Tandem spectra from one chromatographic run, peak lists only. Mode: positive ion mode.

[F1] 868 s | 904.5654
904.564   100; 873.560   60; 874.069   55;
874.583   50; 179.065   36; 873.654   20;
121.026   18; 374.044   13; 898.957   12;
505.321   12

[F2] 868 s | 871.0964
447.277   100; 389.238   86; 679.437   84;
621.399   79; 563.352   69; 795.515   68;
737.476   64; 175.127   61; 505.317   58;
186.118   58

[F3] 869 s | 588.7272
389.238   100; 505.312   84; 447.280   76;
371.227   49; 563.356   48; 438.271   47;
380.228   47; 409.250   44; 117.088   40;
233.162   33

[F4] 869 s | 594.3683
591.054   100; 591.712   41; 591.393   30;
209.023   19; 247.040   18; 447.284   17;
174.065   15; 505.313   15; 189.000   14;
590.382   14

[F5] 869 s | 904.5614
904.564   100; 874.077   99; 873.567   87;
874.564   47; 179.064   20; 875.068   16;
679.431   15; 157.106   14; 872.027   14;
737.483   13

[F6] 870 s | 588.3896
389.233   100; 447.273   96; 563.359   80;
409.248   64; 448.278   55; 390.236   55;
380.229   50; 505.321   46; 525.325   46;
467.288   45

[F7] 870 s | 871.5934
621.397   100; 679.436   95; 563.359   86;
505.319   83; 447.274   69; 389.235   62;
737.472   62; 175.125   56; 157.112   48;
215.134   48

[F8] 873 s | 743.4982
409.252   100; 467.287   91; 380.232   75;
438.275   73; 621.394   72; 496.317   62;
447.275   57; 439.281   50; 351.206   48;
467.794   48

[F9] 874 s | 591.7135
590.043   100; 591.721   6

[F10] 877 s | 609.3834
609.385   100; 438.276   13; 467.793   13;
404.952   12; 590.740   11; 174.115   11;
368.199   11; 396.105   11; 133.089   10;
525.348   10

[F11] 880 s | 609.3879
609.388   100; 447.277   10; 505.322   7;
389.224   6; 467.283   5; 563.348   5;
380.222   5; 438.257   5; 506.313   4;
409.256   4

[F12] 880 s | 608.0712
389.239   100; 447.280   87; 409.745   83;
554.335   66; 505.310   64; 467.276   63;
186.118   61; 496.330   54; 409.251   48;
563.345   47

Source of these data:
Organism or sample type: Homo sapiens
Mass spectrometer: maXis
Study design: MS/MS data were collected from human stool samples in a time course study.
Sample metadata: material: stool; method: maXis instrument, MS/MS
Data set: Human Stool Study from Human Stool
